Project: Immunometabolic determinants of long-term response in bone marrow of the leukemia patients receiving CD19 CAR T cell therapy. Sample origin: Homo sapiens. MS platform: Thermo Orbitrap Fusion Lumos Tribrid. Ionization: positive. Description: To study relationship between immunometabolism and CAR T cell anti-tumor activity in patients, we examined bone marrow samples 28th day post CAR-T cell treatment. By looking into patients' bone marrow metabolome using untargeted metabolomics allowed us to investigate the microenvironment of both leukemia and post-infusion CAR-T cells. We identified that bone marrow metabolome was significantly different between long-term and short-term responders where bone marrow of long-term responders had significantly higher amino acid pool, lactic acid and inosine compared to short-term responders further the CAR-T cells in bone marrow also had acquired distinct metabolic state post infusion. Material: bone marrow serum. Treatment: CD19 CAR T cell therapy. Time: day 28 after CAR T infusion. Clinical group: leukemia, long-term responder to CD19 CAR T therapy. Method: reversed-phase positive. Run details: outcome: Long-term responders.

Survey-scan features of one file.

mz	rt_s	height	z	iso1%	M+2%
363.1801	572	6.1e5	-	-	-
540.4261	573	1.2e6	-	-	-
520.8690	574	1.6e6	2	48	-
353.2687	574	8.2e5	-	-	-
559.3910	574	7.6e5	3	64	-
668.4688	574	4.1e6	2	72	-
178.2873	574	1.2e6	-	-	-
509.8467	574	9.2e5	-	-	-
200.2009	574	9.2e5	-	-	-
996.7032	574	8.9e5	-	-	-
544.7160	574	8.1e5	3	56	-
646.4552	575	4.7e6	2	69	-
528.4107	575	4.0e6	1	26	-
498.8558	575	1.7e6	2	60	-
223.0638	575	9.8e5	-	-	-
101.0115	575	6.7e5	-	-	-
297.0828	575	6.4e5	-	-	-
295.2271	575	6.3e5	-	-	-
659.9557	575	6.2e5	-	-	-
416.3162	576	1.9e6	-	-	-
529.7058	576	1.1e6	3	73	-
637.9425	576	8.9e5	-	-	-
531.8598	576	6.2e5	-	-	-
764.0300	576	1.1e6	2	85	-
508.3721	577	1.5e6	-	-	-
476.8426	577	1.5e6	2	60	-
615.9292	577	1.2e6	2	68	-
724.4936	577	7.6e5	-	-	-
631.7731	577	6.9e5	-	-	-
701.5046	577	6.6e5	-	-	-
952.6768	577	1.8e6	1	51	19
625.4455	577	1.7e6	-	-	-
312.3629	577	1.3e6	-	-	-
490.2801	577	1.0e6	-	-	-
626.9201	577	1.0e6	-	-	-
515.0305	577	9.6e5	3	87	-
594.4180	577	8.8e5	2	44	-
487.8337	577	8.4e5	-	-	-
593.0795	577	7.2e5	-	-	-
785.5418	577	7.0e5	2	98	-
741.5158	578	2.1e6	-	-	-
400.3787	578	1.7e6	-	-	-
241.1984	578	5.2e6	-	-	-
115.9640	578	4.1e6	-	-	-
178.2875	578	1.5e6	-	-	-
763.5270	578	9.3e5	-	-	-
110.0200	578	6.3e5	-	-	-
325.2010	579	1.3e6	-	-	-
593.9163	579	1.2e6	1	32	-
116.0526	579	1.1e6	-	-	-
578.4041	579	8.2e5	3	113	-
604.9067	579	7.6e5	2	88	-
454.8296	579	2.0e6	2	47	-
223.1331	579	1.3e6	-	-	-
468.3083	579	1.2e6	-	-	-
265.1434	579	9.6e5	-	-	-
116.9619	580	5.4e6	-	-	-
719.5021	580	3.7e6	2	70	-
908.6506	580	2.9e6	1	41	15
147.0804	580	2.4e6	-	-	-
484.3844	580	2.0e6	1	22	-
482.3605	580	1.8e6	1	30	-
742.0172	580	1.7e6	2	45	-
571.9029	580	1.5e6	2	61	-
465.8204	580	7.7e5	-	-	-
564.3969	580	6.1e5	-	-	-
349.1352	580	6.1e5	-	-	-
454.3892	581	2.1e6	-	-	-
754.5098	581	1.4e6	1	49	-
563.7283	581	9.8e5	-	-	-
603.9339	581	6.9e5	-	-	-
680.4672	581	6.6e5	-	-	-
452.2773	582	7.1e5	-	-	-
697.4893	582	4.6e6	2	72	-
564.0630	582	1.0e6	-	-	-
560.8805	582	8.1e5	2	100	-
433.3184	582	7.2e5	-	-	-
627.1022	582	7.2e5	3	91	-
864.6245	583	4.9e6	1	43	-
123.0804	583	2.6e6	-	-	-
549.8898	583	1.9e6	2	56	-
630.4788	583	5.1e6	1	36	8
441.3298	583	3.6e6	2	54	-
534.3779	583	1.3e6	3	84	-
549.0533	583	1.2e6	3	96	-
582.8938	583	9.1e5	-	-	-
666.9633	583	8.3e5	2	66	-
242.2017	583	7.5e5	-	-	-
299.6258	583	7.1e5	-	-	-
677.9539	583	6.6e5	-	-	-
688.9759	583	6.3e5	2	98	-
443.8077	583	6.1e5	-	-	-
115.9640	584	4.4e6	-	-	-
432.8164	584	1.6e6	-	-	-
112.5196	584	9.7e5	-	-	-
814.5625	584	8.1e5	2	103	-
636.4396	584	7.3e5	-	-	-
520.3709	584	6.7e5	-	-	-
327.0782	584	6.3e5	-	-	-
199.1693	585	4.9e6	1	11	-
527.8767	585	2.3e6	2	45	-
327.2144	585	1.9e6	-	-	-
371.2404	585	1.7e6	-	-	-
792.5491	585	1.4e6	2	79	-
322.2589	585	1.1e6	-	-	-
538.8674	585	1.0e6	2	52	-
655.9415	585	9.8e5	2	73	-
305.2325	585	8.2e5	-	-	-
366.2849	585	2.1e6	-	-	-
349.2586	585	1.7e6	-	-	-
770.5361	585	1.6e6	2	85	-
612.7614	585	8.6e5	-	-	-
1054.7443	585	7.4e5	1	58	-
549.7222	585	7.3e5	-	-	-
535.0463	585	7.1e5	-	-	-
101.0104	585	6.5e5	-	-	-
519.7023	586	1.1e6	3	91	-
361.2737	586	6.8e5	-	-	-
518.3242	586	4.9e6	1	31	-
490.2800	586	1.4e6	1	29	-
622.9369	586	1.2e6	2	85	-
644.9501	586	9.7e5	2	74	-
597.7514	586	8.4e5	3	111	-
632.9550	586	6.5e5	-	-	-
478.2930	587	2.4e6	1	26	-
115.0753	587	1.6e6	-	-	-
285.0945	587	1.6e6	-	-	-
297.2426	587	1.4e6	-	-	-
279.2319	587	1.2e6	-	-	-
633.9277	587	9.4e5	2	74	-
586.4527	588	3.3e6	1	35	-
748.5230	588	3.0e6	2	87	-
123.0804	588	2.7e6	-	-	-
505.8634	588	2.1e6	2	62	-
292.1095	588	1.3e6	-	-	-
291.6103	588	1.1e6	-	-	-
516.8544	588	1.0e6	2	51	-
1010.7186	588	9.7e5	1	60	-
583.2117	588	7.5e5	-	-	-
154.9902	588	7.5e5	-	-	-
592.4108	588	7.1e5	-	-	-
385.2740	588	6.3e5	-	-	-
609.9386	588	5.0e6	1	12	-
568.3999	588	1.4e6	3	88	-
583.0757	588	1.0e6	3	122	-
611.9148	588	9.6e5	2	84	-
283.6304	588	7.1e5	-	-	-
283.1309	588	6.6e5	-	-	-
115.9640	589	4.3e6	-	-	-
200.2009	589	3.0e6	-	-	-
726.5102	590	4.1e6	2	70	-
600.9239	590	1.6e6	2	54	-
704.4968	590	4.9e6	-	-	-
483.8505	590	1.9e6	2	39	-
966.6929	590	1.7e6	1	62	24
494.8414	590	9.8e5	-	-	-
554.0595	590	8.4e5	3	65	-
113.0167	591	2.2e6	-	-	-
280.1093	591	2.1e6	-	-	-
279.6099	591	1.9e6	-	-	-
578.9105	591	1.7e6	2	54	-
112.5195	591	1.2e6	-	-	-
267.1720	591	1.2e6	-	-	-
559.2115	591	1.1e6	-	-	-
472.8281	591	9.0e5	-	-	-
361.2736	591	8.8e5	-	-	-
524.2745	591	8.7e5	-	-	-
589.9018	591	7.7e5	-	-	-
484.2822	591	6.4e5	-	-	-
822.0720	591	6.2e5	-	-	-
631.7731	591	6.2e5	3	118	-
235.1694	592	3.1e6	-	-	-
610.4401	592	2.0e6	-	-	-
705.4997	592	1.5e6	-	-	-
553.7251	592	1.4e6	-	-	-
290.1599	592	6.9e5	-	-	-
204.1383	592	4.3e6	-	-	-
512.3345	592	3.5e6	1	28	-
122.0964	592	1.7e6	-	-	-
542.4262	592	1.5e6	1	33	-
158.9860	592	1.5e6	-	-	-
539.0497	592	1.2e6	3	90	-
101.0115	592	9.6e5	-	-	-
283.0788	592	9.1e5	-	-	-
249.1849	592	8.9e5	-	-	-
617.4320	592	8.1e5	-	-	-
684.9615	592	7.3e5	-	-	-
548.3841	592	7.2e5	-	-	-
704.9986	593	3.7e6	1	13	-
922.6663	593	2.9e6	1	46	15
124.0869	593	1.4e6	-	-	-
799.5574	593	1.4e6	2	63	-
673.9713	593	7.9e5	-	-	-
821.5686	593	7.2e5	-	-	-
470.3505	594	4.9e6	2	52	-
178.2884	594	2.2e6	-	-	-
566.4140	594	2.1e6	-	-	-
267.6099	594	1.9e6	-	-	-
337.2738	594	1.8e6	-	-	-
268.1093	594	1.6e6	-	-	-
